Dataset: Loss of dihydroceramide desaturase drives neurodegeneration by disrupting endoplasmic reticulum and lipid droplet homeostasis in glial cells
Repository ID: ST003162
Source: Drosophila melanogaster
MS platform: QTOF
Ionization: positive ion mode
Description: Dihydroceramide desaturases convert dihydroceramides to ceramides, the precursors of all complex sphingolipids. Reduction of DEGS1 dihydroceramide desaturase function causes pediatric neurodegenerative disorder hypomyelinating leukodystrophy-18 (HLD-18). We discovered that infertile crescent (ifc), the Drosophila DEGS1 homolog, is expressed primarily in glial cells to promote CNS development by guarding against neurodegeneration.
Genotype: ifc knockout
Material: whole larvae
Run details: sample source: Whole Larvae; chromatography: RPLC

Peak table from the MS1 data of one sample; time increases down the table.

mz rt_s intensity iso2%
765.572 662 1.7e3 -
428.294 662 1.5e3 -
284.295 662 1.5e3 -
444.274 662 1.4e3 -
210.111 662 1.3e3 -
826.730 662 3.3e3 -
762.570 662 2.1e3 -
580.236 662 1.2e3 -
783.663 663 7.1e3 17
149.023 663 2.2e3 -
228.197 663 1.7e3 -
341.305 663 4.9e3 -
427.291 663 3.7e3 -
801.576 663 2.2e3 -
449.281 663 2.0e3 -
768.650 663 1.6e3 -
398.275 663 1.4e3 -
220.935 664 7.6e3 -
769.648 664 6.6e3 -
403.233 664 4.7e3 -
391.284 664 4.5e3 -
443.268 664 4.1e3 -
812.715 664 3.9e3 -
267.269 664 3.4e3 -
579.235 664 3.2e3 -
511.255 664 3.2e3 -
573.227 664 2.2e3 -
827.734 664 1.6e3 -
626.591 664 1.6e3 -
785.598 664 1.3e3 -
782.666 664 1.9e3 -
601.225 665 3.6e3 -
342.309 665 1.7e3 -
202.925 665 1.6e3 -
57.070 665 1.9e3 -
595.208 665 1.9e3 -
95.085 666 1.2e3 -
490.338 666 1.8e3 -
320.256 667 2.2e3 -
571.431 667 2.1e3 -
647.569 667 1.6e3 -
549.417 672 2.0e3 -
606.469 673 1.4e3 -
336.326 675 2.1e3 -
648.460 677 7.3e3 15
655.205 679 1.7e3 -
774.564 679 1.3e3 -
628.195 680 8.1e3 45
527.405 680 2.2e3 -
635.489 680 1.5e3 -
649.123 681 1.4e3 -
236.903 681 1.5e3 -
1089.889 681 1.4e3 -
701.618 683 1.5e3 -
1089.637 683 1.3e3 -
369.428 683 1.4e3 -
123.090 684 1.9e3 -
505.390 684 1.6e3 -
127.073 685 1.8e3 -
266.244 687 1.8e3 -
239.225 688 7.7e3 -
401.342 691 1.7e3 -
458.420 691 2.6e3 -
368.425 692 3.9e3 -
665.012 697 1.5e3 -
579.449 698 2.7e3 -
288.918 699 1.7e3 -
392.288 699 1.4e3 -
492.405 700 3.4e3 -
429.240 700 1.5e3 -
413.266 700 3.9e3 -
478.389 700 2.2e3 -
391.284 700 4.7e3 -
395.331 700 1.9e3 -
149.024 701 2.1e3 -
225.209 702 3.5e3 -
636.460 705 2.9e3 -
664.511 706 2.2e3 -
860.666 706 1.6e3 -
369.257 707 2.3e3 -
453.229 710 1.9e3 -
274.156 712 1.5e3 -
439.213 713 1.6e3 -
567.380 714 1.8e3 -
371.316 714 1.7e3 -
146.165 714 1.6e3 -
816.640 715 1.3e3 -
241.222 716 3.3e3 -
393.298 716 1.6e3 -
355.242 721 1.8e3 -
693.532 722 1.8e3 -
123.091 722 1.7e3 -
772.615 722 1.4e3 -
971.564 723 1.7e3 -
950.635 724 1.2e3 -
696.456 724 1.2e3 -
493.423 724 2.2e3 -
458.420 725 1.3e3 -
606.413 726 1.4e3 -
123.089 727 1.5e3 -
109.075 728 1.3e3 -
1094.395 728 2.8e3 -
876.119 728 2.1e3 -
1094.645 729 6.8e3 -
876.320 729 2.2e3 -
1095.901 729 1.6e3 -
876.522 729 1.4e3 -
1094.897 731 7.2e3 -
1095.398 731 4.6e3 -
662.476 732 3.0e3 -
875.919 732 1.6e3 -
1095.648 733 3.1e3 -
227.207 735 1.4e3 -
568.428 736 8.4e3 -
723.054 738 1.5e3 -
873.488 740 2.9e3 -
519.440 740 1.8e3 -
696.455 740 1.6e3 -
540.428 742 2.7e3 -
694.400 745 4.0e3 -
659.266 745 6.8e3 16
679.364 746 6.5e3 12
665.348 746 5.4e3 -
264.899 746 1.8e3 -
288.919 746 1.6e3 -
551.425 749 3.7e3 -
123.090 750 1.8e3 -
663.478 750 1.9e3 -
662.475 752 4.0e3 -
751.572 753 1.7e3 -
700.491 754 3.1e3 -
632.429 754 1.7e3 -
545.456 755 2.7e3 -
101.115 755 1.5e3 -
752.075 756 1.5e3 -
827.467 756 2.1e3 -
822.512 757 2.3e3 -
805.486 757 1.5e3 -
726.508 760 2.5e3 -
131.163 761 2.8e3 -
672.457 761 5.6e3 -
113.081 761 2.3e3 -
899.504 765 2.7e3 -
456.347 765 1.4e3 -
312.326 766 1.3e3 -
226.952 767 1.6e3 -
780.594 769 1.6e3 -
632.428 769 1.2e3 -
781.096 770 1.4e3 -
853.483 772 6.2e3 19
875.465 772 2.4e3 -
123.091 772 1.9e3 -
831.501 772 5.9e3 15
571.472 773 8.2e3 -
675.676 774 3.9e3 -
360.324 774 2.3e3 -
726.507 775 3.5e3 -
698.473 779 7.3e3 -
136.112 782 2.3e3 -
164.922 783 1.3e3 -
90.977 784 1.6e3 -
702.213 788 6.6e3 56
521.440 788 1.3e3 -
630.410 789 1.7e3 -
729.224 789 1.4e3 -
142.119 790 1.5e3 -
608.428 790 7.9e3 -
111.091 790 2.4e3 -
240.229 792 1.6e3 -
688.491 793 2.1e3 -
303.226 794 1.6e3 -
874.543 794 4.1e3 19
857.517 795 1.7e3 -
934.639 795 2.6e3 35
597.488 795 2.3e3 -
879.498 796 2.3e3 -
955.569 797 4.3e3 32
939.595 797 2.3e3 27
826.453 797 1.9e3 -
664.493 798 2.2e3 -
798.512 798 7.3e3 14
825.450 799 3.5e3 -
819.436 799 1.3e3 -
781.486 800 8.2e3 -
784.933 800 1.4e3 -
760.513 800 1.4e3 -
726.512 800 1.2e3 -
642.437 800 1.4e3 -
714.506 801 3.5e3 -
785.437 802 1.3e3 -
679.500 802 3.0e3 -
734.545 803 1.7e3 -
834.448 803 1.3e3 -
874.437 803 1.3e3 -
783.450 803 1.3e3 -
766.460 804 2.3e3 -
792.475 804 1.8e3 -
714.447 804 3.6e3 22
740.462 804 2.8e3 -
778.537 805 2.2e3 -
